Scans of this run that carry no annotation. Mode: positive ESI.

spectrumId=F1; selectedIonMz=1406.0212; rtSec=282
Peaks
549.4887 ... 100
550.4919 ... 37
551.5008 ... 9
575.5038 ... 92
576.5084 ... 37
577.5131 ... 14
690.5084 ... 31
691.5127 ... 10
712.4898 ... 23
713.4941 ... 10
714.5016 ... 5
716.5249 ... 32
717.5295 ... 13
718.5273 ... 6

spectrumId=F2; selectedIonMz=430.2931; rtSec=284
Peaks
318.1714 ... 15
319.1734 ... 4
427.3332 ... 3
428.2173 ... 4
430.2951 ... 100

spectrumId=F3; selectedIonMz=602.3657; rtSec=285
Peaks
246.1467 ... 8
256.1333 ... 7
274.1448 ... 5
292.1557 ... 14
293.1586 ... 4
370.2012 ... 4
430.2248 ... 6
482.3285 ... 7
490.2474 ... 3
491.2725 ... 3
521.3976 ... 4
542.3453 ... 18
543.3657 ... 9
602.3677 ... 100

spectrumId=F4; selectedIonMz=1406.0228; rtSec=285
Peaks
549.4879 ... 100
550.4918 ... 31
551.4959 ... 8
575.5036 ... 92
576.5077 ... 37
577.5131 ... 16
669.4471 ... 5
690.5069 ... 26
691.5101 ... 10
712.4891 ... 17
713.4918 ... 12
716.5234 ... 28
717.5281 ... 13
718.5300 ... 5

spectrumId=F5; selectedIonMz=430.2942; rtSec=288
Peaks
318.1680 ... 25
319.1680 ... 6
374.2224 ... 2
427.3354 ... 2
430.2934 ... 100

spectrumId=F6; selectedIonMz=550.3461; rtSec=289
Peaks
225.0725 ... 9
265.0683 ... 7
276.1617 ... 5
304.1624 ... 3
377.1958 ... 37
378.2077 ... 11
437.2149 ... 37
438.2198 ... 9
489.3170 ... 54
490.3207 ... 20
491.3247 ... 6
547.3783 ... 8
548.3753 ... 4
550.3455 ... 100

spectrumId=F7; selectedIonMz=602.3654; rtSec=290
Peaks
228.1357 ... 5
246.1480 ... 7
247.1410 ... 4
256.1347 ... 5
274.1429 ... 12
292.1581 ... 12
370.1973 ... 5
430.2205 ... 9
482.3276 ... 5
490.2371 ... 3
491.2645 ... 3
542.3483 ... 19
543.3582 ... 9
602.3665 ... 100

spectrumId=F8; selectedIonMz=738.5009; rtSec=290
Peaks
164.0036 ... 32
413.2025 ... 15
563.5023 ... 13
575.5023 ... 71
576.5060 ... 34
577.5141 ... 11
597.4827 ... 100
598.4870 ... 40
695.4611 ... 98
696.4650 ... 41
697.4686 ... 14
735.4705 ... 24
736.4698 ... 15
738.4988 ... 89

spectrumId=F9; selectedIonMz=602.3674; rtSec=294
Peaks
246.1459 ... 12
247.1414 ... 8
274.1441 ... 22
292.1595 ... 10
325.2151 ... 8
370.1946 ... 8
387.2636 ... 7
409.2706 ... 9
430.2246 ... 9
431.2456 ... 7
542.3450 ... 17
543.3768 ... 26
544.3751 ... 8
602.3669 ... 100

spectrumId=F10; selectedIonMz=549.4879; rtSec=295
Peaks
276.1592 ... 10
277.1664 ... 8
304.1518 ... 10
322.1715 ... 11
332.2224 ... 17
377.1940 ... 28
378.2248 ... 29
419.2073 ... 16
437.2151 ... 39
445.3265 ... 10
489.3185 ... 100
490.3217 ... 37
546.3759 ... 73
547.3786 ... 30

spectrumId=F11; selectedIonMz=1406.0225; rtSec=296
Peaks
549.4877 ... 100
550.4897 ... 34
551.4960 ... 8
575.5037 ... 97
576.5056 ... 39
577.5138 ... 13
690.5078 ... 26
691.5073 ... 12
712.4866 ... 11
713.4898 ... 8
716.5228 ... 26
717.5257 ... 10
718.5286 ... 6

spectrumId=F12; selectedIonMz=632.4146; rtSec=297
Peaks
251.0974 ... 5
348.1383 ... 6
403.2130 ... 8
460.2700 ... 12
463.2317 ... 17
515.3297 ... 7
521.2906 ... 5
523.2552 ... 7
572.3870 ... 9
573.3956 ... 9
575.3538 ... 21
629.4190 ... 16
630.4075 ... 37
632.4153 ... 100

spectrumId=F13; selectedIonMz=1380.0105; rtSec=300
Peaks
549.4896 ... 100
550.4911 ... 34
551.4985 ... 10
690.5080 ... 28
691.5099 ... 11

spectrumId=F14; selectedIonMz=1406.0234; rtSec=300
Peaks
549.4884 ... 90
550.4907 ... 32
551.4980 ... 9
575.5038 ... 100
576.5076 ... 38
577.5122 ... 13
690.5080 ... 24
691.5145 ... 9
712.4897 ... 8
713.4918 ... 4
716.5233 ... 30
717.5246 ... 12

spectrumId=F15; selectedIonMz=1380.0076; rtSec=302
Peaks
549.4884 ... 100
550.4904 ... 36
551.4962 ... 10
690.5059 ... 28
691.5083 ... 12

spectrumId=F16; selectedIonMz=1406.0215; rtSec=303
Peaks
549.4872 ... 97
550.4897 ... 35
551.4950 ... 10
575.5033 ... 100
576.5041 ... 41
577.5110 ... 14
690.5062 ... 26
691.5089 ... 13
712.4865 ... 9
713.4836 ... 5
716.5230 ... 28
717.5243 ... 11
718.5274 ... 5

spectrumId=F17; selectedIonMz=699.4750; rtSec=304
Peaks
563.5037 ... 4
699.4782 ... 100

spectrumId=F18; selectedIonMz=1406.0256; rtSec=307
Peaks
549.4874 ... 92
550.4893 ... 37
551.4960 ... 9
575.5027 ... 100
576.5056 ... 42
577.5114 ... 12
690.5032 ... 27
691.5073 ... 12
712.4877 ... 9
713.4874 ... 5
716.5201 ... 33
717.5242 ... 11
718.5266 ... 5

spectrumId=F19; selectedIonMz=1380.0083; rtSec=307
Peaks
549.4877 ... 100
550.4899 ... 36
551.4971 ... 11
690.5056 ... 27
691.5090 ... 12
692.5177 ... 5

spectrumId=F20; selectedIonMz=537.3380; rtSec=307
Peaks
213.0729 ... 9
236.1245 ... 7
254.1308 ... 6
365.1924 ... 6
425.2097 ... 11
477.3095 ... 12
535.3237 ... 64
537.3369 ... 100

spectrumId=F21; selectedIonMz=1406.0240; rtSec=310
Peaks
549.4872 ... 100
550.4904 ... 34
551.5001 ... 13
575.5037 ... 96
576.5048 ... 47
577.5109 ... 18
690.5059 ... 28
691.5098 ... 14
712.4896 ... 9
713.4919 ... 5
716.5221 ... 35
717.5258 ... 13
718.5286 ... 4

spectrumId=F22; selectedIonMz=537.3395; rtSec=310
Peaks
213.0788 ... 9
365.1945 ... 6
423.2021 ... 11
425.2138 ... 7
475.3022 ... 6
477.3197 ... 23
478.3247 ... 7
535.3262 ... 42
537.3386 ... 100

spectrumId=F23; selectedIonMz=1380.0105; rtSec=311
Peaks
549.4880 ... 100
550.4910 ... 39
551.4970 ... 12
690.5071 ... 31
691.5101 ... 12

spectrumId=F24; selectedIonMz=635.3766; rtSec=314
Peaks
205.0834 ... 7
233.0832 ... 6
251.0933 ... 16
325.1678 ... 6
407.1592 ... 4
449.1504 ... 7
463.2304 ... 5
554.4083 ... 5
575.3554 ... 18
576.3749 ... 9
578.3634 ... 4
632.4199 ... 8
633.4235 ... 5
635.3772 ... 100

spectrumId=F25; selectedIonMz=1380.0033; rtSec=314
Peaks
549.4893 ... 100
550.4911 ... 36
551.4982 ... 12
690.5085 ... 30
691.5132 ... 13
692.5162 ... 5

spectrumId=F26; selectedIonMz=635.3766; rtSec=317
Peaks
205.0856 ... 5
211.0962 ... 4
223.0947 ... 6
233.0824 ... 5
251.0923 ... 22
269.1031 ... 9
325.1684 ... 9
403.2104 ... 5
463.2268 ... 6
575.3588 ... 14
576.3622 ... 8
632.4157 ... 10
633.4177 ... 8
635.3794 ... 100

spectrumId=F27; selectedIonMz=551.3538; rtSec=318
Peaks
225.0759 ... 6
377.1960 ... 6
437.2163 ... 8
439.2281 ... 5
489.3203 ... 16
490.3229 ... 8
549.3423 ... 100
551.3549 ... 38

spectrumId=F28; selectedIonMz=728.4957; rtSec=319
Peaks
498.2810 ... 3
573.4868 ... 8
589.5073 ... 5
670.4281 ... 3
671.4500 ... 3
728.4988 ... 100

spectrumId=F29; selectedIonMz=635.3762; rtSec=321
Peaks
205.0860 ... 8
233.0811 ... 4
251.0921 ... 16
269.1011 ... 16
325.1633 ... 8
463.2290 ... 5
515.3369 ... 4
572.3959 ... 6
575.3554 ... 23
576.3654 ... 8
577.3724 ... 4
632.4126 ... 27
633.4180 ... 19
635.3785 ... 100

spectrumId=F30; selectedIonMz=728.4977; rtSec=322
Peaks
573.4802 ... 5
589.4987 ... 9
728.4979 ... 100

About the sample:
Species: Pseudomonas fluorescens
Acquired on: Bruker micrOTOF II
Method: Bruker micrOTOF II LC-MS/MS
Setting: wheat rhizosphere
Title: Large Pseudomonas UK Collection
MassIVE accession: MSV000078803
